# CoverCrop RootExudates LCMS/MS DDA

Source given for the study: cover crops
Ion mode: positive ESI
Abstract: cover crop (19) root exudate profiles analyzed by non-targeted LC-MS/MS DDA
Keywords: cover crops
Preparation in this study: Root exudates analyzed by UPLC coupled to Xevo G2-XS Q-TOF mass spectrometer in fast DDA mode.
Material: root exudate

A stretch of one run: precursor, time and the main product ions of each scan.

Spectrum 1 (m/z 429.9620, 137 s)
**MID (10–30 %)** 145.0096,148.0087,157.0119,173.0480,203.0140,203.0238,218.0363,281.9851,314.9503,328.1495,371.1458,390.1559
**HIGH (> 30 %)** 147.0228,205.0096,217.0263,217.0380,249.0018,280.9678

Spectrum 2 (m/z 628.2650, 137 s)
**LOW (≤ 10 %)** 150.0855,180.1397,214.1417,215.1475,234.7660,346.1776,364.1955,365.1983
**MID (10–30 %)** 145.0506,214.1537,233.1589,610.2907,611.2517,611.2714,619.7262,620.2353
**HIGH (> 30 %)** 232.1556,610.2628

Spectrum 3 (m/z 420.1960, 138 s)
**LOW (≤ 10 %)** 146.0592,162.0846,165.1064,187.0876,245.1529,259.1653,276.1532,402.1718,420.1958
**HIGH (> 30 %)** 244.1534

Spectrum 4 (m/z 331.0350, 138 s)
**MID (10–30 %)** 86.0988,129.0621,139.0858,148.0466,155.0788,170.0840,181.1469,196.0828,235.0861,238.0756,239.0630,243.0782,269.0956,269.9581,270.0890,314.1619
**HIGH (> 30 %)** 203.1341,215.0537

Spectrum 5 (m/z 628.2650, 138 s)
**LOW (≤ 10 %)** 181.0591,224.0660,315.1742,426.1310,496.2230,611.2984,614.9331
**MID (10–30 %)** 214.1293,214.1434,229.0704,233.1588,334.0867,346.1835,364.1930,364.2148,610.1958
**HIGH (> 30 %)** 232.1565,610.2692

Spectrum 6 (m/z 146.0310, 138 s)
**LOW (≤ 10 %)** 91.0644,92.0593,102.0387,102.0462,103.0580,104.0508,130.0593
**MID (10–30 %)** 77.0400,77.0446,91.0537,92.0532,118.0610,118.0701,129.0512
**HIGH (> 30 %)** 101.0395,117.0574,128.0459,128.0553

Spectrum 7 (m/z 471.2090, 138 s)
**LOW (≤ 10 %)** 91.0438,99.0489,137.0722,167.0750,179.1163,209.0894,225.0817,228.1040,261.0513,270.1229,291.0993,292.1124,349.0565,400.1342,454.2233
**MID (10–30 %)** 167.0837,454.1051
**HIGH (> 30 %)** 227.1031

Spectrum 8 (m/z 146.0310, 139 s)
**LOW (≤ 10 %)** 51.0256,76.0322,92.0607,101.0122,103.0541,104.0574,127.0401,128.9719,129.0513
**MID (10–30 %)** 77.0388,117.0544,118.0646,118.0779,131.0771
**HIGH (> 30 %)** 91.0554,101.0391,128.0484,128.0543

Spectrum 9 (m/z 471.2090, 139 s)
**LOW (≤ 10 %)** 85.0285,119.0665,155.0831,167.0881,169.0954,228.1105,273.1372,286.0843,291.0977,320.0532,358.0926,384.0878
**HIGH (> 30 %)** 227.1045

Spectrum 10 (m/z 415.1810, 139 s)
**LOW (≤ 10 %)** 111.0579,127.0725,141.0608,153.0633,153.0756,172.0754,189.1002,194.1304,223.1503,254.1554,254.1684,268.0673,355.1869,355.1996
**MID (10–30 %)** 253.1673
**HIGH (> 30 %)** 193.1324,235.1448,253.1539

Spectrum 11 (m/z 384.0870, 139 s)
**LOW (≤ 10 %)** 97.0390,100.1090,129.1041,130.0728,136.0603,163.0854,189.0639,212.9933,228.1095,234.0583,235.0702,288.2309
**MID (10–30 %)** 162.0774,188.0592,192.0507,253.0738
**HIGH (> 30 %)** 252.0730,252.0844

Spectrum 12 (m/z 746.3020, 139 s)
**LOW (≤ 10 %)** 249.9965,252.1315,422.1910,424.2070,461.5538,567.0759,626.0384,637.1607,685.3353,717.9527,730.2929,737.8142
**MID (10–30 %)** 242.1449,728.3420,729.2952,729.3161
**HIGH (> 30 %)** 728.2959,746.3041

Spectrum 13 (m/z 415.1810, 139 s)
**LOW (≤ 10 %)** 194.1321,251.0734,254.1582,351.0359,355.1765
**MID (10–30 %)** 153.0654,235.1455,355.1945
**HIGH (> 30 %)** 193.1338,253.1578

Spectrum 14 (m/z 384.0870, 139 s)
**LOW (≤ 10 %)** 127.1345,128.1309,162.0395,162.0741,162.9875,163.0640,186.0829,192.0519,223.0423,231.0851,234.0603,235.9539,240.0309,263.9437
**MID (10–30 %)** 188.0641,206.0676,253.0789
**HIGH (> 30 %)** 252.0752

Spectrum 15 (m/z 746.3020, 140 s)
**LOW (≤ 10 %)** 118.0888,208.1367,242.1408,278.1602,422.2199,461.5637,566.2362,596.6658,621.1425,728.8116,729.2706
**MID (10–30 %)** 260.1539,560.7604,710.2931,729.3324,730.3170
**HIGH (> 30 %)** 728.3015,729.3052

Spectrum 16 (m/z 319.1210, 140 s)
**MID (10–30 %)** 125.0521,131.0619,142.0857,157.0748,175.0345,186.1113,228.0659,231.0724,233.1450,236.9558,277.1201,284.1100,284.1214,284.1319
**HIGH (> 30 %)** 216.0598,244.0545,259.1230,277.1333

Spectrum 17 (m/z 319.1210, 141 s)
**MID (10–30 %)** 120.0496,132.0686,193.0733,230.0913,231.0816,260.1334,277.1216,278.1304,284.1065,284.1270
**HIGH (> 30 %)** 216.0582,216.0693,244.0578,245.0581,259.1247,273.0894,277.1342,284.1153

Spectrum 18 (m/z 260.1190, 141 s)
**MID (10–30 %)** 72.0449,81.0367,83.0862,85.0267,96.0415,112.1169,114.0554,124.0417,142.0565,143.0553,154.1247,154.1331,172.1165,176.0401,224.1277,242.1390
**HIGH (> 30 %)** 118.0502,142.0497

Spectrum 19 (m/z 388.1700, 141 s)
**MID (10–30 %)** 96.0463,110.0617,112.1158,138.0587,182.1161,208.1266,223.0632,227.1485,287.1239,288.1144,293.0971,306.1182
**HIGH (> 30 %)** 178.1279,226.1422,226.1514,244.1512,244.1594,370.1981

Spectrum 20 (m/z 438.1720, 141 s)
**LOW (≤ 10 %)** 61.0307,100.1174,112.1131,166.1315,176.0627,226.1445,240.1287,258.1668,259.1321,259.1520,276.1769,277.0999
**MID (10–30 %)** 158.0515,259.1418,276.1475,420.1815,420.1988
**HIGH (> 30 %)** 258.1329

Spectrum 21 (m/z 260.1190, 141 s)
**LOW (≤ 10 %)** 110.0271,224.1368
**MID (10–30 %)** 72.0422,76.0413,83.0838,84.0486,110.0226,118.0592,132.0680,160.0590,224.1272,243.1367
**HIGH (> 30 %)** 81.0328,114.0537,118.0495,142.0508,242.1328,242.1461

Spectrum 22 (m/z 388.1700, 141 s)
**LOW (≤ 10 %)** 97.0255,102.0534,108.0424,144.0645,153.0700,226.1320,245.1658,246.1650
**MID (10–30 %)** 112.1111,145.0552,242.1167,250.1305,260.1075,352.0627
**HIGH (> 30 %)** 178.1249,226.1456,244.1565,370.1828

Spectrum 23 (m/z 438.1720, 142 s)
**LOW (≤ 10 %)** 145.0620,158.0447,240.1183,258.1737,259.1321,402.1841,402.1942,420.2235,420.2446,421.1935
**MID (10–30 %)** 276.1416,420.1799,420.1930
**HIGH (> 30 %)** 258.1371

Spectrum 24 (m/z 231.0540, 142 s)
**LOW (≤ 10 %)** 55.0549,100.0513,116.0469,117.0581,120.0781,129.0744,135.0508,146.0751,159.0788,161.0894,196.0872,214.1014
**MID (10–30 %)** 70.0649,85.0457,144.1132,186.0602,214.1421
**HIGH (> 30 %)** 85.0294

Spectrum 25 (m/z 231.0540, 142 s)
**LOW (≤ 10 %)** 72.0446,84.0863,98.0939,103.0491,114.0665,123.0585,132.0659,141.0602,144.1008,162.0253,173.0718,214.0726,214.1375,214.1539,215.0879
**MID (10–30 %)** 114.0562,220.2151
**HIGH (> 30 %)** 85.0294

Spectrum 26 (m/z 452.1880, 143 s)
**LOW (≤ 10 %)** 178.1230,245.1583,434.1984,434.2127
**MID (10–30 %)** 226.1451,262.1658
**HIGH (> 30 %)** 244.1547

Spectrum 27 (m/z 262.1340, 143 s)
**MID (10–30 %)** 83.0853,85.0331,97.0301,115.0396,142.1290,178.1267,180.0610,226.1564,245.1640
**HIGH (> 30 %)** 96.0454,112.1151,127.0404,144.0684,145.0530,226.1407,226.1502,244.1583,245.0595

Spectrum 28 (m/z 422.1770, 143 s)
**LOW (≤ 10 %)** 177.0826,178.1265,245.1587,260.1493,262.1673,276.1414,329.1302,367.0539,404.1893,404.2171,405.1966
**MID (10–30 %)** 226.1486,228.1617
**HIGH (> 30 %)** 244.1556

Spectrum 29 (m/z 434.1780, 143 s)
**LOW (≤ 10 %)** 142.1314,145.0505,190.1376,240.0392,245.1544,259.1348,341.1978
**MID (10–30 %)** 178.1185,178.1281,213.1078,243.0183,342.1234,417.1827,434.1742
**HIGH (> 30 %)** 226.1461,244.1517,244.1685,312.0590

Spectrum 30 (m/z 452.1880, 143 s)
**LOW (≤ 10 %)** 434.2024
**MID (10–30 %)** 226.1458,245.1597,262.1652
**HIGH (> 30 %)** 244.1544

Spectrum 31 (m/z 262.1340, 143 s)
**LOW (≤ 10 %)** 83.0898,97.0275,126.0569,178.1316,245.0483,245.0593
**MID (10–30 %)** 85.0335,96.0391,96.0453,96.0514,98.0624,112.1074,115.0356,127.0384,144.0716
**HIGH (> 30 %)** 144.0654,226.1454,244.1562

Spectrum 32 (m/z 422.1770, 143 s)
**LOW (≤ 10 %)** 184.0851,226.1430,228.1465,228.1568,228.1735,242.1382,245.0618,258.1334,261.1663,262.1742,276.1518,319.2093,342.1558,386.1845,405.1970
**MID (10–30 %)** 245.1611,404.1982
**HIGH (> 30 %)** 244.1542

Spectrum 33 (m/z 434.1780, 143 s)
**LOW (≤ 10 %)** 84.0871,108.0853,112.1107,124.9992,144.0664,168.1514,172.1014,183.9973,208.1357,245.1589,270.0373,326.1911
**MID (10–30 %)** 96.0471,162.0975,178.1220,197.0618
**HIGH (> 30 %)** 226.1454,244.1558

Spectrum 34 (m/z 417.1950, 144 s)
**LOW (≤ 10 %)** 95.0626,109.0254,109.0780,155.0860,174.0838,174.0984,208.0661,210.0406,256.1786,279.1648,297.1833,301.0732,317.1461,382.0874,382.2236
**MID (10–30 %)** 256.1688
**HIGH (> 30 %)** 173.0923,255.1714

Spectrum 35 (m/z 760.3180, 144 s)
**LOW (≤ 10 %)** 214.1409,214.1521,229.0671,229.0779,233.0579,346.2126,364.2040,459.0296,550.2507,615.3353,628.2912,646.1263,700.9130,743.3048,743.3347
**MID (10–30 %)** 232.1522
**HIGH (> 30 %)** 742.3136,760.3223

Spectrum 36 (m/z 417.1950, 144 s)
**LOW (≤ 10 %)** 95.0580,155.0789,155.0872,174.0975,242.1373,280.9876,297.1835,306.1574
**MID (10–30 %)** 256.1743
**HIGH (> 30 %)** 173.0930,255.1684,255.1783

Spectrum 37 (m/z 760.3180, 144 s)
**LOW (≤ 10 %)** 73.0365,214.1421,232.1552,451.1222,464.0751,472.1911,496.2468,508.7071,555.8995,572.9745,628.2737,629.2946,743.2883,744.3000
**MID (10–30 %)** 742.3010,742.3226,743.3237
**HIGH (> 30 %)** 760.3226

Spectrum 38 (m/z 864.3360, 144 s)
**LOW (≤ 10 %)** 145.0467,152.0430,157.0541,163.0565,276.1457,439.2046,466.8399,600.2443,600.2708,713.3095,732.3038,740.5544,811.3256,846.3351,846.3580,854.8584
**MID (10–30 %)** 438.2046
**HIGH (> 30 %)** 864.3369

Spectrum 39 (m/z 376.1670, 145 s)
**LOW (≤ 10 %)** 120.0880,144.0650,144.0716,146.0895,162.0758,162.0862,172.1369,178.1228,194.0600,215.1093,230.9783,245.0631,245.1647,275.9806,307.0329
**MID (10–30 %)** 226.1414,226.1505
**HIGH (> 30 %)** 244.1554

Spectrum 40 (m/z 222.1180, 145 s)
**LOW (≤ 10 %)** 65.0435,96.0206,107.0541,107.0609,147.0685,161.0555
**MID (10–30 %)** 77.0377,92.0612,133.0281,133.0805,145.0325,162.0495,164.0697,204.0714
**HIGH (> 30 %)** 91.0536,91.0599,135.0429,163.0407

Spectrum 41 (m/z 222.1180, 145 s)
**LOW (≤ 10 %)** 77.0428,79.0520,107.0617,117.0550,120.0251,122.0244,130.0698,134.1001,140.9681,162.0787,163.1117
**MID (10–30 %)** 93.0164,107.0514,124.0410,162.0582
**HIGH (> 30 %)** 91.0541,135.0455,163.0410

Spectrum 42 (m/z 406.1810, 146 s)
**LOW (≤ 10 %)** 112.1123,144.0658,212.1650,228.1598,245.1587,370.1909,389.2020
**MID (10–30 %)** 178.1232,226.1434
**HIGH (> 30 %)** 244.1548,388.1974

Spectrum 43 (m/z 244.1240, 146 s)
**MID (10–30 %)** 83.0856,86.0235,86.0293,97.0296,105.0539,110.0743,112.1088,114.0922,131.0683,162.0735,168.1054
**HIGH (> 30 %)** 85.0295,98.0599,100.1128,126.0548,144.0655,226.1409,226.1525

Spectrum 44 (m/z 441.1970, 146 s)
**LOW (≤ 10 %)** 137.0656,152.0615,160.0693,179.0873,198.1056,238.1571,270.1043,326.1137,338.0239
**MID (10–30 %)** 198.0901
**HIGH (> 30 %)** 197.0919

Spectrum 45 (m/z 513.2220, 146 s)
**LOW (≤ 10 %)** 128.0521,151.0403,153.0433,191.1129,203.0955,222.1007,251.0883,333.1831,362.0909,383.1431,411.1526,453.2645,495.2537
**MID (10–30 %)** 251.1111,270.1244,341.1612
**HIGH (> 30 %)** 269.1075,269.1175

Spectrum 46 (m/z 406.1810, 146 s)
**LOW (≤ 10 %)** 144.0681,213.1245,228.1625,262.1667,370.1848
**MID (10–30 %)** 112.1125,178.1240,226.1448,245.1571,389.2001
**HIGH (> 30 %)** 244.1548,388.1974

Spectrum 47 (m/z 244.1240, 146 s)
**MID (10–30 %)** 83.0853,98.0581,98.0666,100.0789,101.0562,126.0610,127.0438,162.0692,199.0773,228.1717
**HIGH (> 30 %)** 97.0292,100.1123,100.1199,126.0542,144.0625,144.0688,226.1425,227.1479

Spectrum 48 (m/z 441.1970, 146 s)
**LOW (≤ 10 %)** 96.0830,115.0366,115.0448,116.0769,124.0642,128.1281,137.0697,198.0749,198.0985,212.1046,217.0738,260.1105,280.1536,335.1479,360.1437,423.1992
**HIGH (> 30 %)** 197.0895,197.0995

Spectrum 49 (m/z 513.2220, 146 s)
**LOW (≤ 10 %)** 128.0738,163.0942,191.0784,191.0874,209.0866,251.0999,267.1024,270.1197,323.0724,356.0089,376.0284,387.9797,454.2326,467.4799
**HIGH (> 30 %)** 269.1147

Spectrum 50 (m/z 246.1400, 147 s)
**LOW (≤ 10 %)** 71.0472,81.0370,83.0875,100.1139,110.0471,112.1121,124.1145,125.0613,128.0730,146.0613,184.0868,200.0759,210.1486
**MID (10–30 %)** 146.0829,229.1644
**HIGH (> 30 %)** 99.0444,228.1597

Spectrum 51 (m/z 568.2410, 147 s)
**LOW (≤ 10 %)** 190.1310,208.1327,243.1464,245.1600,370.1870,389.2137,404.1969,532.2450,533.2607
**MID (10–30 %)** 178.1209,226.1466,242.1412,262.1648,388.1998,406.2038,551.2565
**HIGH (> 30 %)** 244.1552,550.2515

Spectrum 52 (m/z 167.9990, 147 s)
**LOW (≤ 10 %)** 78.0382,80.0517,95.0885
**MID (10–30 %)** 78.0333,124.0437
**HIGH (> 30 %)** 122.0264

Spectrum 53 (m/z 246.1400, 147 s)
**LOW (≤ 10 %)** 83.0877,85.0291,86.0646,92.0507,99.0526,128.0694,129.0559,146.0964,155.0626,168.1390,228.0306
**MID (10–30 %)** 146.0809,229.1674
**HIGH (> 30 %)** 99.0429,228.1614

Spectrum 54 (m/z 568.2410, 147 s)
**LOW (≤ 10 %)** 208.1352,226.1531,228.1605,242.1364,242.1466,370.1825,388.1999,404.1855,406.2088,407.2110,514.2406,532.2367
**MID (10–30 %)** 178.1222,226.1447,262.1641,551.2610
**HIGH (> 30 %)** 244.1546,550.2512

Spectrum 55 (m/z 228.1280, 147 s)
**LOW (≤ 10 %)** 55.0533,55.0572,86.0978,98.0975,100.0443,117.9880,198.1118,210.1523,211.0818
**MID (10–30 %)** 70.0696,83.0834,86.0650,110.0967,112.1136,128.0777,134.0977,146.0839
**HIGH (> 30 %)** 99.0450

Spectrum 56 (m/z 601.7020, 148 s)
**LOW (≤ 10 %)** 178.1200,227.1450,240.1086,245.1623,262.1800,283.0534,328.6598,329.0894,353.1192,364.0663,457.9550,594.7586
**MID (10–30 %)** 226.1455,593.7116,593.7270
**HIGH (> 30 %)** 244.1552,592.7164,593.2180

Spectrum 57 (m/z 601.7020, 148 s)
**LOW (≤ 10 %)** 112.1127,228.1548,311.1834,516.8094,530.2396,583.7025,584.2280
**MID (10–30 %)** 175.0799,226.1423,329.0931,443.1862,593.7501,594.2150
**HIGH (> 30 %)** 244.1546,592.6970,592.7183,593.2126,593.7130

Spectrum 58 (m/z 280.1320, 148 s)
**LOW (≤ 10 %)** 135.0401,180.0424
**MID (10–30 %)** 102.0295,110.0694,119.0372,134.0576,159.0305,162.0391,167.1004,184.0380,192.0401,201.0487,201.0583,221.0881,221.1745
**HIGH (> 30 %)** 136.0635,202.0474,202.0561

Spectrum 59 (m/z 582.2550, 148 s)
**MID (10–30 %)** 89.0263,208.0437,226.1451,244.1538,263.1795,420.2175,453.1584,564.2516
**HIGH (> 30 %)** 112.1156,127.0401,178.1252,222.1500,228.1645,258.1702,402.2126,564.2726,565.2675,565.2897

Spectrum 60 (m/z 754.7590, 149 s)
**LOW (≤ 10 %)** 178.1242,178.1394,208.1378,226.1435,244.1559,262.1756,370.2000,469.9857,594.2219,653.2098,701.2502,712.1991,746.2404,746.7630,747.2650
**MID (10–30 %)** 745.7625,746.2668
**HIGH (> 30 %)** 754.7698
